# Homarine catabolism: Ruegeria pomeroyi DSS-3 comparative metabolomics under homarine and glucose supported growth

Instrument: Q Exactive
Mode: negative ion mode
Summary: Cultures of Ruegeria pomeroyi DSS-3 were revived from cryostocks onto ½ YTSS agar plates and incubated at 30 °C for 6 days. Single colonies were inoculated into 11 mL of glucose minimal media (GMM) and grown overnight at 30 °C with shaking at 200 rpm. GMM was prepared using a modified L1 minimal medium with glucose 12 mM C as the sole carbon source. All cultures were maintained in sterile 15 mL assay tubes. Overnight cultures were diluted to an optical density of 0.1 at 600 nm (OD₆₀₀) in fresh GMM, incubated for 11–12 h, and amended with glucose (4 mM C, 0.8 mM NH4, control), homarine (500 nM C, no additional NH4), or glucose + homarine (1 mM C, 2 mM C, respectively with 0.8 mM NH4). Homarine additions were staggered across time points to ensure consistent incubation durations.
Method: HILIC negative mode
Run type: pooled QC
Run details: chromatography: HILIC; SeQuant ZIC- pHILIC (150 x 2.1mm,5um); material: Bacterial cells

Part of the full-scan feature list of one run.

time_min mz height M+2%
11.66 100.039 1.0e5 -
11.68 484.117 7.2e4 -
11.68 322.008 7.1e4 -
11.70 337.063 3.6e5 -
11.70 68.013 2.9e5 -
11.70 95.024 1.2e5 -
11.70 108.019 1.2e5 -
11.71 499.199 1.2e5 -
11.71 359.045 1.1e5 -
11.71 210.059 8.7e4 -
11.73 217.083 2.0e5 -
11.73 398.988 7.6e4 -
11.73 108.995 6.3e4 -
11.73 78.918 5.9e4 -
11.73 116.034 5.8e4 -
11.73 173.046 5.6e4 -
11.73 157.011 5.5e4 -
11.74 98.024 1.7e5 -
11.76 293.176 8.5e4 -
11.76 284.268 7.8e4 -
11.78 208.934 1.2e5 -
11.78 208.020 9.7e4 -
11.79 91.029 4.1e5 -
11.79 121.051 2.9e5 -
11.79 163.062 2.7e5 -
11.79 131.035 2.6e5 -
11.79 157.051 2.6e5 -
11.79 61.017 2.5e5 -
11.79 105.045 2.5e5 -
11.79 120.056 2.5e5 -
11.79 92.024 2.3e5 -
11.79 130.040 2.3e5 -
11.79 136.051 2.3e5 -
11.79 134.035 2.1e5 -
11.79 118.040 2.1e5 -
11.79 171.067 2.1e5 -
11.79 159.067 2.0e5 -
11.79 122.035 1.9e5 -
11.79 133.051 1.7e5 -
11.79 107.024 1.5e5 -
11.79 186.078 1.4e5 -
11.79 177.077 1.2e5 -
11.79 147.067 1.1e5 -
11.79 237.124 1.1e5 -
11.79 189.077 1.1e5 -
11.79 175.062 1.1e5 -
11.79 125.035 1.0e5 -
11.79 146.071 9.8e4 -
11.79 149.046 9.6e4 -
11.79 90.009 9.6e4 -
11.79 121.040 9.5e4 -
11.79 161.045 9.2e4 -
11.79 144.056 9.0e4 -
11.79 160.051 8.9e4 -
11.79 96.055 8.6e4 -
11.79 137.035 7.9e4 -
11.79 202.073 7.3e4 -
11.79 173.082 7.2e4 -
11.79 119.024 7.1e4 -
11.79 93.008 6.9e4 -
11.79 133.040 6.8e4 -
11.79 80.916 6.7e4 -
11.79 341.993 4.9e4 -
11.81 399.155 1.1e5 -
11.81 65.997 1.1e5 -
11.81 198.078 8.1e4 -
11.81 286.912 7.0e4 -
11.81 216.089 6.1e4 -
11.82 172.062 5.8e4 -
11.82 491.093 4.9e4 -
11.82 110.984 4.6e4 -
11.84 123.901 6.6e4 -
11.84 108.056 5.3e4 -
11.84 129.029 3.5e4 -
11.85 150.066 2.0e5 -
11.85 105.045 1.9e5 -
11.85 389.126 1.9e5 -
11.85 111.055 1.2e5 -
11.85 522.184 1.0e5 -
11.85 313.931 8.8e4 -
11.85 190.073 6.7e4 -
11.85 166.061 5.4e4 -
11.85 413.116 5.3e4 -
11.85 160.061 5.2e4 -
11.85 228.070 4.8e4 -
11.85 133.059 4.4e4 -
11.87 82.960 3.5e4 -
11.88 375.131 1.8e5 -
11.88 210.931 6.1e4 -
11.88 391.123 5.3e4 -
11.90 416.145 2.0e5 -
11.90 397.113 5.0e4 -
11.90 112.014 4.6e4 -
11.90 707.306 4.0e4 -
11.92 486.187 2.3e5 -
11.92 61.009 5.1e4 -
11.93 114.018 8.3e4 -
11.95 98.060 5.4e4 -
11.95 107.037 4.7e4 -
11.97 142.050 2.1e5 -
11.97 61.016 1.3e5 -
11.98 154.011 1.2e5 -
11.98 239.140 3.7e4 -
12.00 88.039 2.9e5 -
12.00 174.961 1.2e5 -
12.00 383.973 8.1e4 -
12.00 172.062 5.5e4 -
12.00 97.028 3.7e4 -
12.01 235.953 1.1e5 -
12.01 305.995 7.9e4 -
12.01 288.909 4.8e4 -
12.01 156.996 4.3e4 -
12.01 152.034 4.2e4 -
12.03 233.924 1.8e5 -
12.03 156.943 1.6e5 -
12.03 156.951 3.7e4 -
12.05 226.830 5.7e4 -
12.06 136.936 6.0e4 -
12.06 105.935 4.8e4 -
12.08 61.002 9.2e4 -
12.10 171.067 1.8e5 -
12.10 61.017 1.1e5 -
12.10 131.081 3.6e4 -
12.11 292.892 3.0e5 -
12.11 174.040 1.7e5 -
12.11 370.869 1.1e5 -
12.11 96.008 8.9e4 -
12.11 312.899 7.4e4 -
12.11 195.939 5.8e4 -
12.11 354.866 4.7e4 -
12.11 140.985 4.5e4 -
12.13 155.946 2.5e5 -
12.13 61.017 2.4e5 -
12.13 234.921 1.3e5 -
12.13 66.009 1.1e5 -
12.13 311.902 9.9e4 -
12.13 144.056 7.1e4 -
12.13 293.891 6.9e4 -
12.13 94.029 5.2e4 -
12.13 164.082 5.1e4 -
12.13 190.073 5.0e4 -
12.13 139.050 4.8e4 -
12.13 112.014 4.6e4 -
12.13 61.007 4.5e4 -
12.13 184.062 4.1e4 -
12.14 332.884 8.3e4 -
12.14 296.087 7.6e4 -
12.16 131.035 1.8e5 -
12.16 187.062 6.7e4 -
12.16 90.009 6.7e4 -
12.16 146.035 5.7e4 -
12.16 164.046 5.1e4 -
12.16 173.046 4.0e4 -
12.18 274.105 3.7e5 -
12.18 171.006 1.1e5 -
12.18 116.024 5.6e4 -
12.18 202.073 5.5e4 -
12.18 133.040 4.1e4 -
12.18 84.989 3.6e4 -
12.19 129.018 6.3e4 -
12.19 341.109 4.7e4 -
12.19 203.067 3.6e4 -
12.23 132.867 4.3e4 -
12.24 194.939 3.0e5 -
12.24 134.972 9.1e4 -
12.24 115.006 5.7e4 -
12.26 77.053 3.3e5 -
12.26 61.004 6.0e4 -
12.26 152.046 3.6e4 -
12.28 156.954 6.0e4 -
12.28 216.921 5.7e4 -
12.28 99.008 4.4e4 -
12.28 127.050 3.7e4 -
12.29 102.026 1.3e5 -
12.29 120.037 9.4e4 -
12.29 239.140 3.7e4 -
12.31 123.901 7.0e4 -
12.31 61.027 4.5e4 -
12.31 138.030 4.0e4 -
12.33 73.028 2.3e5 -
12.33 167.996 6.7e4 -
12.33 294.888 4.9e4 -
12.33 129.055 4.7e4 -
12.34 177.040 6.7e4 -
12.34 228.070 4.7e4 -
12.34 61.009 4.5e4 -
12.34 68.995 4.0e4 -
12.36 136.990 3.6e5 -
12.36 170.009 7.5e4 -
12.36 105.935 4.2e4 -
12.36 103.039 4.1e4 -
12.36 323.029 3.9e4 -
12.38 192.997 6.6e4 -
12.38 173.011 5.9e4 -
12.39 163.024 5.8e4 -
12.41 61.017 2.0e5 -
12.43 226.831 5.2e4 -
12.43 233.078 4.8e4 -
12.43 396.957 4.6e4 -
12.44 166.995 9.9e4 -
12.44 318.979 5.8e4 -
12.44 206.988 4.7e4 -
12.44 283.630 3.6e4 -
12.46 116.927 2.4e5 -
12.46 213.074 1.2e5 -
12.46 116.034 5.3e4 -
12.46 173.961 4.5e4 -
12.48 275.125 2.9e5 -
12.48 214.081 1.4e5 -
12.48 78.918 4.6e4 -
12.48 195.029 4.4e4 -
12.48 177.040 3.9e4 -
12.49 297.107 5.6e4 -
12.51 193.035 4.6e4 -
12.51 103.998 4.4e4 -
12.53 194.905 1.7e5 -
12.53 186.078 1.1e5 -
12.53 149.046 8.5e4 -
12.53 108.019 6.4e4 -
12.53 190.073 4.6e4 -
12.53 61.027 4.4e4 -
12.53 166.061 4.1e4 -
12.53 156.954 4.1e4 -
12.53 133.059 3.5e4 -
12.54 227.201 4.7e4 -
12.56 98.948 1.8e5 -
12.58 145.051 3.9e5 -
12.58 91.029 3.5e5 -
12.58 130.040 2.1e5 -
12.58 122.035 2.0e5 -
12.58 134.035 2.0e5 -
12.58 136.051 2.0e5 -
12.58 120.056 1.9e5 -
12.58 86.024 1.7e5 -
12.58 162.066 1.5e5 -
12.58 157.051 1.5e5 -
12.58 159.067 1.5e5 -
12.58 150.066 1.4e5 -
12.58 107.024 1.2e5 -
12.58 138.066 9.8e4 -
12.58 198.078 9.0e4 -
12.58 187.062 7.2e4 -
12.58 165.077 6.8e4 -
12.58 173.046 6.6e4 -
12.58 93.008 6.5e4 -
12.58 134.071 6.0e4 -
12.58 202.073 5.9e4 -
12.58 173.082 5.7e4 -
12.58 146.071 5.6e4 -
12.58 135.055 5.3e4 -
12.58 133.040 5.3e4 -
12.58 94.029 5.2e4 -
12.58 108.056 4.5e4 -
12.58 152.046 4.1e4 -
12.58 110.043 3.7e4 -
12.59 121.040 6.9e4 -
12.59 125.035 6.2e4 -
12.59 161.046 4.2e4 -
12.61 161.008 5.5e4 -
12.64 134.046 5.5e4 -
12.64 61.026 4.2e4 -
12.66 61.001 2.9e5 -
12.66 226.830 5.1e4 -
12.67 61.017 1.7e5 -
12.67 389.126 1.1e5 -
12.67 82.048 3.8e4 -
12.67 82.960 3.5e4 -
12.69 375.131 2.8e5 -
12.69 473.082 7.9e4 -
12.69 397.113 6.0e4 -
12.69 84.989 4.5e4 -
12.69 163.024 3.9e4 -
12.71 374.128 4.5e4 -
12.71 136.936 4.2e4 -
12.73 416.145 2.6e5 -
12.73 66.008 1.0e5 -
12.73 100.945 8.6e4 -
12.73 355.154 8.4e4 -
12.73 459.114 7.4e4 -
12.73 117.091 5.6e4 -
12.73 221.154 4.2e4 -
12.73 132.867 4.2e4 -
12.73 61.009 3.8e4 -
12.73 129.055 3.5e4 -
12.74 103.002 2.6e5 -
12.74 399.155 7.6e4 -
12.74 123.901 7.4e4 -
12.74 185.003 4.9e4 -
12.76 175.024 8.5e4 -
12.76 481.096 6.7e4 -
12.76 61.036 6.1e4 -
12.76 137.035 6.1e4 -
12.76 68.995 3.9e4 -
12.78 121.028 1.9e5 -
12.78 61.026 6.3e4 -
12.78 112.014 4.4e4 -
12.79 113.034 4.8e4 -
12.79 156.996 4.1e4 -
12.81 322.045 4.5e4 -
12.81 156.954 4.1e4 -
12.82 181.013 5.1e4 -
12.82 72.008 4.8e4 -
12.82 115.005 4.3e4 -
12.86 71.013 7.9e4 -
12.86 311.902 4.2e4 -
12.86 312.900 3.5e4 -
12.87 61.016 1.4e5 -
12.87 122.966 1.0e5 -
12.87 89.023 9.9e4 -
12.87 189.077 7.0e4 -
12.87 426.022 5.3e4 -
12.87 144.056 4.7e4 -
12.89 115.003 4.0e5 -
12.89 61.017 1.2e5 -
12.89 300.904 7.1e4 -
12.89 172.062 4.2e4 -
12.91 92.024 1.7e5 -
12.91 177.077 6.7e4 -
12.92 117.928 3.6e4 -
12.96 132.056 3.4e5 -
12.96 82.048 5.2e4 -
12.96 259.022 5.2e4 -
12.96 61.027 5.1e4 -
12.96 90.009 3.6e4 -
12.97 482.102 1.1e5 -
12.97 80.916 5.9e4 -
12.97 239.140 4.4e4 -
12.97 100.003 3.7e4 -
13.01 122.035 1.0e5 -
13.01 108.019 5.8e4 -
13.01 173.082 5.5e4 -
13.01 93.008 5.5e4 -
13.01 134.071 3.8e4 -
13.01 108.056 3.6e4 -
13.02 96.976 3.9e5 -
13.02 214.081 1.1e5 -
13.02 66.009 6.2e4 -
13.02 140.965 5.9e4 -
13.04 152.985 2.4e5 -
13.04 61.036 7.2e4 -
13.04 156.996 4.7e4 -
13.04 322.886 4.5e4 -
13.06 178.933 4.9e4 -
13.11 188.939 9.3e4 -
13.12 234.921 5.5e4 -
13.12 116.034 4.8e4 -
13.14 139.975 4.0e4 -
13.14 216.921 3.9e4 -
13.14 195.905 3.7e4 -
13.16 74.993 1.2e5 -
13.17 105.935 5.3e4 -
13.19 101.060 1.2e5 -
13.19 234.932 1.0e5 -
13.19 289.033 6.7e4 -
13.21 204.913 7.0e4 -
13.22 80.011 8.9e4 -
13.22 61.036 8.8e4 -
13.22 246.930 4.9e4 -
13.24 166.957 9.3e4 -
13.24 115.006 5.0e4 -
13.24 226.831 4.6e4 -
13.24 146.024 4.0e4 -
13.26 96.976 3.8e5 -
13.26 100.984 2.1e5 -
13.26 156.954 3.9e4 -
13.29 108.995 3.8e4 -
13.29 82.960 3.7e4 -
13.31 61.016 6.3e4 -
13.37 122.966 1.2e5 -
13.37 235.121 6.4e4 -
13.39 96.976 3.2e5 -
13.39 144.975 8.9e4 -
13.39 222.915 8.1e4 -
13.41 162.959 1.8e5 -
13.41 210.913 3.8e4 -
13.42 228.932 1.2e5 -
13.42 180.957 5.6e4 -
13.46 156.954 3.6e4 -
13.48 90.970 3.3e5 -
13.48 61.014 5.6e4 -
13.49 61.017 1.2e5 -
13.49 368.039 5.0e4 -
13.51 61.003 4.7e4 -
13.51 221.154 4.3e4 -
13.53 389.018 4.7e4 -
13.54 367.036 3.3e5 -
13.54 95.975 3.9e4 -
13.58 96.976 3.6e5 -
13.61 200.986 9.7e4 -
13.61 246.930 3.8e4 -
13.63 244.906 4.9e4 -
13.63 313.931 4.7e4 -
13.63 226.829 3.6e4 -
13.64 259.022 2.0e5 -
13.64 61.036 9.0e4 -
13.64 275.089 5.6e4 -
13.66 83.024 3.4e5 -
13.69 118.040 7.6e4 -
13.69 227.201 4.1e4 -
13.71 163.062 1.0e5 -
